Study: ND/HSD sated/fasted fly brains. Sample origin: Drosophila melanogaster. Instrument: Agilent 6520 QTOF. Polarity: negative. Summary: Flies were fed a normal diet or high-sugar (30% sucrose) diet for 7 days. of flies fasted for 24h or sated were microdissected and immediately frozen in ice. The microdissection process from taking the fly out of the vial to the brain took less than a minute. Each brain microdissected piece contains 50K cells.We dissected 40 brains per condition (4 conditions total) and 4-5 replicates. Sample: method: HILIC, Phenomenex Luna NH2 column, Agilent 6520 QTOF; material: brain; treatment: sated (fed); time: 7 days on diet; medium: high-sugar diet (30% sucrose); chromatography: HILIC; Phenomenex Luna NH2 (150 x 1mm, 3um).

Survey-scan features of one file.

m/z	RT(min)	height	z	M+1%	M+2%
192.903	33.47	1.3e3	-	-	-
318.886	33.47	1.0e3	-	-	-
293.891	33.47	9.8e2	-	-	-
356.999	33.47	8.5e2	-	-	-
233.924	33.49	1.8e3	-	-	-
310.901	33.49	1.7e3	-	-	-
116.963	33.49	1.6e3	-	-	-
143.107	33.49	1.3e3	-	-	-
288.909	33.51	1.9e3	-	-	-
312.905	33.51	1.6e3	-	-	-
156.946	33.51	1.5e3	-	-	-
120.035	33.51	8.3e2	-	-	-
457.832	33.56	9.9e2	-	-	-
473.845	33.57	1.7e3	-	-	-
177.040	33.57	1.1e3	-	-	-
115.076	33.57	1.1e3	-	-	-
120.039	33.57	9.7e2	-	-	-
253.019	33.57	8.7e2	-	-	-
1034.990	33.57	8.0e2	-	-	-
255.233	33.59	2.6e3	-	-	-
132.936	33.59	1.7e3	-	-	-
330.917	33.62	7.4e2	-	-	-
234.923	33.64	1.5e3	-	-	-
435.084	33.64	1.3e3	-	-	-
285.048	33.64	1.2e3	-	-	-
176.930	33.64	8.0e2	-	-	-
214.915	33.66	8.5e2	-	-	-
254.905	33.66	7.0e2	-	-	-
398.863	33.67	1.9e3	-	-	-
150.937	33.67	7.6e2	-	-	-
257.924	33.69	1.1e3	-	-	-
293.889	33.71	8.1e2	-	-	-
193.053	33.72	1.1e3	-	-	-
294.894	33.72	6.9e2	-	-	-
155.945	33.74	1.6e3	-	-	-
274.879	33.74	1.1e3	-	-	-
380.903	33.74	7.4e2	-	-	-
364.888	33.74	7.4e2	-	-	-
983.988	33.76	1.3e3	-	-	-
958.974	33.76	1.1e3	-	-	-
500.838	33.76	7.6e2	-	-	-
415.875	33.76	6.9e2	-	-	-
235.181	33.77	9.8e2	-	-	-
214.911	33.77	8.5e2	-	-	-
177.038	33.77	7.6e2	-	-	-
141.015	33.77	6.9e2	-	-	-
116.964	33.81	1.6e3	-	-	-
283.264	33.81	1.5e3	-	-	-
212.911	33.81	7.0e2	-	-	-
314.899	33.84	6.9e2	-	-	-
475.839	33.86	1.7e3	-	-	-
287.911	33.86	6.8e2	-	-	-
312.909	33.91	1.0e3	-	-	-
723.984	33.91	7.0e2	-	-	-
318.891	33.91	7.0e2	-	-	-
691.975	34.02	2.0e3	-	-	-
1015.987	34.02	1.8e3	1	27	-
1030.012	34.02	1.3e3	-	-	-
968.998	34.02	7.8e2	-	-	-
457.832	34.04	7.6e2	-	-	-
260.916	34.07	7.3e2	-	-	-
196.904	34.07	7.0e2	-	-	-
212.915	34.16	6.9e2	-	-	-
235.181	34.17	1.0e3	-	-	-
155.945	34.19	1.7e3	-	-	-
352.855	34.19	1.3e3	1	25	-
330.917	34.19	8.2e2	-	-	-
338.896	34.21	2.0e3	1	27	-
358.878	34.21	9.0e2	-	-	-
177.042	34.22	1.1e3	-	-	-
186.973	34.22	7.7e2	-	-	-
210.925	34.24	2.3e3	-	-	-
247.051	34.24	1.1e3	-	-	-
209.068	34.24	8.0e2	-	-	-
318.887	34.26	9.7e2	-	-	-
138.940	34.26	8.4e2	-	-	-
171.138	34.29	1.2e3	-	-	-
283.267	34.29	9.8e2	-	-	-
337.898	34.31	2.3e3	-	-	-
312.906	34.31	1.5e3	-	-	-
352.858	34.31	1.1e3	-	-	-
311.907	34.31	7.5e2	-	-	-
356.993	34.32	9.3e2	-	-	-
294.889	34.32	6.9e2	-	-	-
156.946	34.34	1.3e3	-	-	-
249.022	34.36	9.5e2	-	-	-
234.921	34.37	1.1e3	-	-	-
193.056	34.37	9.9e2	-	-	-
370.868	34.41	1.1e3	-	-	-
177.038	34.42	7.3e2	-	-	-
234.924	34.46	1.1e3	-	-	-
285.099	34.47	1.5e3	-	-	-
150.938	34.47	8.4e2	-	-	-
270.882	34.49	1.4e3	-	-	-
283.264	34.51	1.3e3	-	-	-
518.844	34.51	9.7e2	1	54	-
233.046	34.52	1.1e3	-	-	-
193.053	34.56	9.0e2	-	-	-
249.025	34.56	7.9e2	-	-	-
235.179	34.56	7.6e2	-	-	-
208.070	34.57	1.9e3	-	-	-
121.030	34.57	8.6e2	-	-	-
293.891	34.57	7.0e2	-	-	-
457.830	34.57	6.8e2	-	-	-
233.926	34.59	1.6e3	-	-	-
247.049	34.59	1.2e3	-	-	-
518.849	34.61	9.6e2	-	-	-
177.040	34.62	8.6e2	-	-	-
257.926	34.62	7.3e2	-	-	-
380.905	34.69	7.5e2	-	-	-
141.015	34.69	7.4e2	-	-	-
156.950	34.72	7.9e2	-	-	-
691.972	34.74	7.8e2	-	-	-
257.923	34.74	7.0e2	-	-	-
210.925	34.86	2.0e3	-	-	-
192.905	34.86	1.0e3	-	-	-
233.043	34.91	7.5e2	-	-	-
247.046	34.92	8.8e2	-	-	-
193.055	35.01	9.2e2	-	-	-
435.087	35.02	8.6e2	-	-	-
310.900	35.06	1.3e3	-	-	-
473.844	35.06	8.5e2	-	-	-
249.025	35.07	9.1e2	-	-	-
274.880	35.07	8.5e2	-	-	-
398.863	35.09	1.1e3	-	-	-
270.882	35.12	1.3e3	-	-	-
247.049	35.12	9.5e2	-	-	-
120.040	35.14	1.0e3	-	-	-
233.047	35.14	8.5e2	-	-	-
370.867	35.14	8.4e2	-	-	-
253.020	35.14	7.0e2	-	-	-
210.926	35.16	1.8e3	-	-	-
412.824	35.16	9.9e2	-	-	-
233.928	35.16	8.4e2	-	-	-
358.876	35.16	7.2e2	-	-	-
199.170	35.16	6.8e2	-	-	-
193.054	35.19	9.5e2	-	-	-
518.853	35.27	7.1e2	-	-	-
534.807	35.29	1.1e3	-	-	-
318.887	35.31	8.1e2	-	-	-
287.910	35.31	7.9e2	-	-	-
969.003	35.32	7.2e2	-	-	-
210.927	35.36	1.8e3	-	-	-
310.905	35.37	9.9e2	-	-	-
177.038	35.37	7.0e2	-	-	-
312.906	35.47	1.1e3	-	-	-
338.897	35.54	1.2e3	-	-	-
233.049	35.54	7.0e2	-	-	-
412.819	35.56	7.8e2	-	-	-
256.236	35.56	7.5e2	-	-	-
156.948	35.57	1.1e3	-	-	-
312.905	35.57	1.1e3	-	-	-
155.949	35.57	1.1e3	-	-	-
417.074	35.61	6.8e2	-	-	-
412.823	35.64	7.4e2	-	-	-
1030.013	35.67	9.4e2	-	-	-
807.986	35.67	7.3e2	-	-	-
518.848	35.67	7.0e2	-	-	-
249.025	35.69	8.6e2	-	-	-
177.040	35.69	7.9e2	-	-	-
233.044	35.77	9.8e2	-	-	-
534.811	35.77	8.0e2	-	-	-
258.923	35.79	1.7e3	-	-	-
414.874	35.82	1.0e3	1	38	-
534.806	35.87	9.1e2	-	-	-
255.233	35.89	2.0e3	-	-	-
210.921	35.89	1.6e3	-	-	-
193.052	35.89	1.0e3	-	-	-
398.864	35.89	8.9e2	-	-	-
476.835	35.89	8.6e2	-	-	-
285.048	35.89	7.7e2	-	-	-
210.924	35.91	2.0e3	-	-	-
192.901	35.92	1.0e3	-	-	-
186.973	35.92	6.9e2	-	-	-
285.095	35.94	1.3e3	-	-	-
234.922	35.94	1.1e3	-	-	-
285.100	35.97	1.3e3	-	-	-
270.880	36.01	1.2e3	-	-	-
274.878	36.04	6.9e2	-	-	-
247.049	36.07	9.1e2	-	-	-
199.168	36.07	7.2e2	-	-	-
417.073	36.12	9.2e2	-	-	-
285.097	36.21	1.4e3	-	-	-
177.041	36.21	7.6e2	-	-	-
723.981	36.27	7.3e2	-	-	-
310.899	36.29	9.1e2	-	-	-
247.051	36.31	7.3e2	-	-	-
233.923	36.44	1.2e3	-	-	-
285.048	36.44	1.0e3	-	-	-
270.883	36.44	9.9e2	-	-	-
214.915	36.44	7.3e2	-	-	-
247.048	36.49	1.1e3	-	-	-
194.936	36.52	1.2e3	-	-	-
352.856	36.62	9.0e2	-	-	-
475.838	36.62	8.3e2	-	-	-
209.070	36.67	8.5e2	-	-	-
233.042	36.67	7.6e2	-	-	-
156.951	36.71	7.4e2	-	-	-
417.075	36.71	7.1e2	-	-	-
414.873	36.72	8.7e2	-	-	-
358.878	36.74	6.8e2	-	-	-
121.030	36.76	7.0e2	-	-	-
395.872	36.84	7.7e2	-	-	-
177.044	36.87	7.9e2	-	-	-
